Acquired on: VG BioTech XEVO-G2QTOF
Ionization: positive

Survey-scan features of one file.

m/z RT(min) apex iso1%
538.459 10.90 5.4e2 -
620.262 10.90 9.6e2 -
255.231 10.90 6.8e2 -
297.242 10.93 6.6e2 -
181.122 10.93 1.5e3 -
494.399 10.93 1.4e3 -
609.273 10.93 6.1e2 -
171.147 10.93 5.8e2 -
110.020 10.93 6.0e2 -
167.106 10.93 5.5e2 -
415.289 10.93 6.0e2 -
515.365 10.94 1.1e3 -
633.424 10.94 6.2e2 -
617.422 10.94 1.4e3 -
515.373 10.94 1.3e3 -
506.299 10.94 9.7e2 -
440.359 10.94 8.5e2 -
317.211 10.94 7.7e2 -
533.348 10.94 2.0e3 23
633.414 10.94 7.6e2 -
509.385 10.94 6.4e2 -
524.429 10.94 6.5e2 -
547.344 10.94 5.7e2 -
450.327 10.94 7.1e2 -
554.448 10.94 6.3e2 35
547.360 10.95 9.5e2 20
615.407 10.95 8.2e2 -
591.261 10.95 7.9e2 -
459.378 10.95 6.3e2 -
273.131 10.95 5.8e2 -
512.395 10.95 1.7e3 30
616.410 10.95 8.9e2 -
459.305 10.95 7.3e2 -
626.653 10.95 6.7e2 62
503.331 10.96 6.9e2 -
526.430 10.96 6.3e2 -
618.429 10.96 6.1e2 -
605.271 10.96 7.4e2 -
467.336 10.96 2.0e3 -
506.296 10.96 1.7e3 -
153.131 10.96 5.6e2 -
284.267 10.97 9.6e2 -
149.023 10.97 8.9e2 -
414.308 10.97 7.5e2 -
225.167 10.97 5.4e2 -
438.379 10.97 5.4e2 -
653.293 10.97 1.4e3 -
405.263 10.97 7.1e2 -
512.384 10.97 8.8e2 -
605.280 10.97 8.2e2 -
450.332 10.98 7.3e2 -
395.293 10.98 6.6e2 -
247.207 10.98 6.6e2 -
537.428 10.98 7.2e2 -
512.406 10.98 6.2e2 -
482.408 10.98 6.2e2 -
303.232 10.98 1.2e3 -
414.312 10.98 6.6e2 -
506.415 10.98 8.1e2 -
377.325 10.98 7.8e2 -
495.395 10.98 7.0e2 -
607.283 10.98 7.0e2 -
265.215 10.98 5.4e2 -
421.353 10.98 1.2e3 31
669.290 10.98 7.2e2 68
654.272 10.99 1.2e3 -
459.374 10.99 7.1e2 -
559.448 10.99 1.6e3 34
537.437 10.99 1.2e3 -
576.448 10.99 8.7e2 -
399.326 10.99 8.4e2 23
531.422 10.99 5.9e2 -
177.164 10.99 1.7e3 -
223.169 10.99 1.6e3 -
467.354 10.99 1.5e3 -
607.267 10.99 7.6e2 -
497.362 10.99 1.5e3 40
477.383 10.99 1.1e3 -
461.230 10.99 9.2e2 -
516.335 10.99 7.6e2 -
201.163 10.99 7.4e2 -
167.146 11.00 5.7e2 -
575.443 11.00 2.1e3 -
518.424 11.00 6.2e2 -
608.276 11.00 5.6e2 -
489.287 11.00 1.2e3 -
506.420 11.00 1.0e3 -
149.132 11.00 1.3e3 11
399.331 11.00 5.8e2 -
510.375 11.01 6.9e2 46
531.413 11.01 5.7e2 -
1274.525 11.01 9.2e2 50
225.169 11.01 6.5e2 -
1274.553 11.01 7.6e2 -
546.439 11.01 7.1e2 -
777.250 11.01 9.3e2 52
1273.531 11.01 1.1e3 -
142.125 11.01 6.7e2 -
440.354 11.01 5.7e2 -
1273.505 11.02 7.5e2 -
506.419 11.02 6.1e2 -
489.288 11.02 6.5e2 -
693.180 11.02 6.2e2 55
710.202 11.02 6.1e2 50
675.222 11.02 1.8e3 37
476.390 11.02 9.3e2 -
676.217 11.02 6.3e2 59
619.256 11.02 6.7e2 -
171.148 11.03 8.4e2 -
653.288 11.03 1.8e3 62
149.023 11.04 8.0e2 -
654.307 11.04 9.2e2 -
493.399 11.04 5.7e2 -
356.353 11.04 6.1e2 22
281.248 11.04 1.5e3 -
525.226 11.05 8.0e2 -
225.167 11.05 9.0e2 -
377.328 11.05 6.7e2 -
169.086 11.05 5.4e2 -
255.230 11.05 5.7e2 -
226.180 11.06 6.4e2 -
273.131 11.06 8.1e2 26
611.288 11.06 1.7e3 -
607.291 11.06 6.4e2 -
793.256 11.06 8.3e2 -
257.267 11.07 6.6e2 -
624.264 11.07 5.8e2 -
525.225 11.07 6.0e2 -
270.279 11.08 1.9e3 -
257.266 11.08 5.8e2 -
1240.515 11.09 8.7e2 -
1279.491 11.09 7.8e2 67
1245.526 11.09 6.8e2 -
635.250 11.09 5.4e2 -
669.252 11.09 1.9e3 -
273.132 11.09 7.7e2 -
625.257 11.10 1.0e3 -
687.262 11.10 6.4e2 -
622.212 11.10 7.5e2 -
636.256 11.10 7.6e2 -
638.268 11.10 6.7e2 -
1280.511 11.10 5.4e2 -
225.165 11.10 8.4e2 -
793.247 11.10 6.4e2 -
354.411 11.10 5.7e2 -
1240.529 11.11 1.4e3 -
655.281 11.11 6.5e2 -
622.222 11.11 9.9e2 -
1279.505 11.11 7.8e2 91
653.259 11.11 1.4e3 -
652.284 11.11 8.7e2 -
607.284 11.11 6.1e2 -
654.273 11.12 8.8e2 -
283.266 11.12 5.4e2 -
1230.541 11.13 9.8e2 51
621.216 11.13 8.3e2 -
654.306 11.13 9.7e2 -
282.223 11.13 6.7e2 -
608.265 11.13 1.9e3 -
607.266 11.13 5.5e2 -
651.283 11.13 1.9e3 -
653.272 11.14 1.2e3 -
144.982 11.14 1.6e3 -
104.106 11.14 9.5e2 -
226.180 11.14 7.1e2 -
599.412 11.14 9.5e2 -
639.282 11.14 5.9e2 -
659.228 11.14 1.9e3 40
399.166 11.14 1.1e3 -
135.080 11.14 7.1e2 -
240.159 11.14 6.4e2 -
525.227 11.15 6.7e2 -
397.166 11.15 1.3e3 22
102.127 11.15 1.1e3 -
531.346 11.15 9.6e2 -
505.298 11.15 6.5e2 -
475.379 11.15 1.1e3 -
171.149 11.15 7.5e2 -
128.107 11.15 9.2e2 -
626.284 11.16 6.2e2 -
632.242 11.16 6.5e2 -
653.259 11.17 6.4e2 -
659.274 11.17 7.9e2 -
639.277 11.17 1.0e3 -
273.131 11.18 1.1e3 -
653.268 11.18 9.9e2 -
659.268 11.18 9.5e2 -
597.294 11.18 7.9e2 -
669.256 11.18 7.7e2 -
1223.490 11.18 5.8e2 73
681.281 11.18 5.4e2 -
607.258 11.18 1.6e3 -
597.287 11.18 7.4e2 -
1216.559 11.18 5.4e2 -
657.258 11.18 1.6e3 54
1215.573 11.18 6.6e2 -
1189.548 11.18 5.4e2 -
1230.528 11.18 9.2e2 41
593.567 11.18 1.8e3 11
681.262 11.19 8.9e2 -
1229.526 11.19 6.6e2 -
1229.551 11.19 9.3e2 -
1184.540 11.19 9.7e2 -
643.278 11.19 6.5e2 -
669.265 11.19 5.4e2 60
624.258 11.19 1.2e3 -
653.264 11.19 6.8e2 -
594.214 11.20 1.3e3 -
1223.511 11.20 7.1e2 -
589.248 11.20 6.9e2 -
632.236 11.20 7.8e2 -
624.246 11.20 7.1e2 -
589.242 11.21 7.8e2 -
1188.572 11.21 5.8e2 -
659.260 11.21 5.7e2 -
271.276 11.21 1.3e3 -
600.416 11.22 6.0e2 -
607.253 11.22 6.0e2 -
599.412 11.23 1.4e3 -
599.406 11.23 1.3e3 -
640.279 11.23 5.4e2 -
631.221 11.23 8.5e2 -
608.268 11.23 6.8e2 -
607.268 11.24 6.2e2 -
226.182 11.24 6.8e2 -
171.149 11.24 5.8e2 -
631.233 11.25 1.4e3 -
299.200 11.25 7.0e2 -
202.177 11.25 5.5e2 -
622.274 11.25 1.0e3 -
207.160 11.25 5.8e2 -
271.275 11.25 5.6e2 -
600.419 11.25 5.5e2 -
637.260 11.25 1.5e3 -
531.341 11.25 6.5e2 -
235.172 11.26 1.2e3 -
225.169 11.26 1.1e3 -
146.980 11.26 8.0e2 -
609.279 11.26 7.8e2 35
289.143 11.26 5.5e2 -
240.160 11.27 6.2e2 -
245.115 11.27 6.0e2 -
217.159 11.27 5.8e2 -
475.374 11.27 7.6e2 -
599.399 11.29 6.0e2 -
476.380 11.29 1.2e3 -
384.348 11.29 1.0e3 -
533.344 11.29 9.0e2 38
506.297 11.30 1.5e3 -
621.287 11.30 8.8e2 -
422.306 11.30 7.4e2 -
384.355 11.30 6.4e2 -
512.396 11.30 1.2e3 36
354.409 11.30 6.3e2 -
458.377 11.30 6.2e2 -
457.367 11.31 2.0e3 29
484.365 11.31 7.0e2 -
637.272 11.31 5.9e2 -
384.339 11.31 6.2e2 -
493.391 11.31 1.9e3 -
640.277 11.31 8.4e2 -
449.327 11.31 6.5e2 -
600.414 11.31 6.2e2 29
538.448 11.31 1.6e3 -
432.322 11.31 7.8e2 -
130.158 11.31 6.4e2 -
245.115 11.31 6.3e2 -
171.150 11.31 5.7e2 -
640.288 11.32 1.2e3 29
457.372 11.32 1.4e3 -
599.414 11.32 1.3e3 -
592.268 11.32 5.9e2 -
422.305 11.32 6.8e2 -
153.138 11.33 6.2e2 -
479.241 11.33 8.0e2 -
533.331 11.33 6.8e2 -
626.293 11.33 5.9e2 -
539.459 11.33 5.7e2 -
640.280 11.33 8.1e2 -
595.292 11.33 6.3e2 26
299.198 11.33 5.7e2 -
469.262 11.33 6.5e2 -
299.203 11.33 5.5e2 -
662.249 11.33 1.2e3 27
135.081 11.33 9.9e2 -
595.277 11.33 6.0e2 -
591.267 11.33 5.9e2 -
538.456 11.34 9.1e2 -
653.302 11.34 6.3e2 -
504.296 11.34 5.6e2 -
226.180 11.34 8.2e2 -
504.442 11.34 6.7e2 -
104.107 11.35 1.3e3 -
471.289 11.35 1.5e3 -
532.325 11.35 1.1e3 -
128.107 11.35 1.5e3 -
169.086 11.36 8.9e2 -
472.294 11.36 5.4e2 -
587.336 11.36 7.5e2 -
240.159 11.36 7.2e2 -
532.332 11.36 1.2e3 -
158.118 11.36 9.4e2 -
469.257 11.37 5.8e2 -
593.291 11.38 1.1e3 -
640.287 11.39 2.0e3 31
657.287 11.39 9.3e2 -
637.269 11.39 6.6e2 -
1217.586 11.39 6.0e2 -
274.138 11.39 1.6e3 -
652.294 11.40 1.8e3 -
607.586 11.40 1.1e3 -
671.260 11.40 8.7e2 -
672.281 11.40 5.5e2 -
1254.540 11.40 5.5e2 -
638.274 11.40 1.5e3 -
1261.573 11.40 7.3e2 -
274.639 11.40 6.3e2 -
1229.558 11.40 5.8e2 57
641.302 11.40 6.0e2 -
1212.571 11.41 1.3e3 -
621.271 11.41 7.7e2 -
1261.545 11.41 5.7e2 -
608.237 11.41 1.1e3 -
694.284 11.41 1.0e3 -
671.273 11.41 8.7e2 -
673.282 11.41 7.4e2 41
1257.568 11.41 6.4e2 -
647.251 11.41 9.9e2 -
608.216 11.42 6.6e2 -
1253.546 11.42 1.3e3 -
657.282 11.42 6.0e2 -
647.231 11.45 5.8e2 -
605.280 11.45 5.7e2 -
675.260 11.45 7.0e2 33
593.282 11.45 1.3e3 -
338.342 11.45 7.0e2 -
638.316 11.46 6.0e2 -
1214.555 11.46 5.7e2 -
622.280 11.46 5.5e2 -
310.312 11.47 6.3e2 28
310.308 11.47 6.4e2 -
638.289 11.47 5.5e2 -
128.106 11.47 1.3e3 -
225.168 11.47 6.7e2 -
284.294 11.47 8.5e2 -
653.295 11.48 1.3e3 -
281.294 11.48 1.2e3 -
637.305 11.48 8.9e2 -
941.607 11.48 8.3e2 -
593.275 11.48 1.4e3 -
245.115 11.48 7.8e2 -
338.338 11.49 5.6e2 28
225.165 11.49 6.9e2 -
167.033 11.49 8.8e2 -
579.262 11.49 6.0e2 34
526.228 11.49 7.8e2 -
430.243 11.50 1.1e3 -
158.117 11.50 7.0e2 -
392.287 11.50 1.2e3 -
279.158 11.51 7.8e2 21
153.138 11.51 5.8e2 -
898.584 11.51 1.1e3 -
985.640 11.51 9.3e2 -
124.086 11.51 5.9e2 -
898.591 11.51 1.2e3 -
986.649 11.51 6.5e2 -
130.158 11.52 6.2e2 -
609.294 11.52 7.1e2 -
512.302 11.52 7.8e2 -
490.294 11.52 7.3e2 -
430.245 11.53 8.2e2 -
392.280 11.53 7.4e2 -
606.289 11.53 8.8e2 -
832.631 11.53 5.4e2 -
941.615 11.53 2.0e3 -
744.585 11.53 5.4e2 -
985.649 11.54 7.0e2 -
225.167 11.54 7.2e2 -
942.619 11.54 1.1e3 41
479.827 11.54 5.4e2 -
527.228 11.54 5.6e2 -
899.596 11.54 5.6e2 -
593.277 11.55 1.1e3 33
854.571 11.55 1.4e3 -
490.289 11.55 8.3e2 40
171.149 11.55 5.9e2 -
723.487 11.55 7.4e2 -
589.400 11.56 6.5e2 -
898.594 11.56 1.2e3 -
700.556 11.56 1.0e3 -
645.252 11.56 8.9e2 -
679.466 11.56 5.8e2 -
656.531 11.57 9.8e2 -
810.542 11.57 1.2e3 54
526.229 11.57 8.1e2 -
512.300 11.57 6.9e2 -
723.496 11.57 5.7e2 -
593.282 11.58 7.2e2 -
289.140 11.58 6.0e2 -
678.464 11.58 1.1e3 -
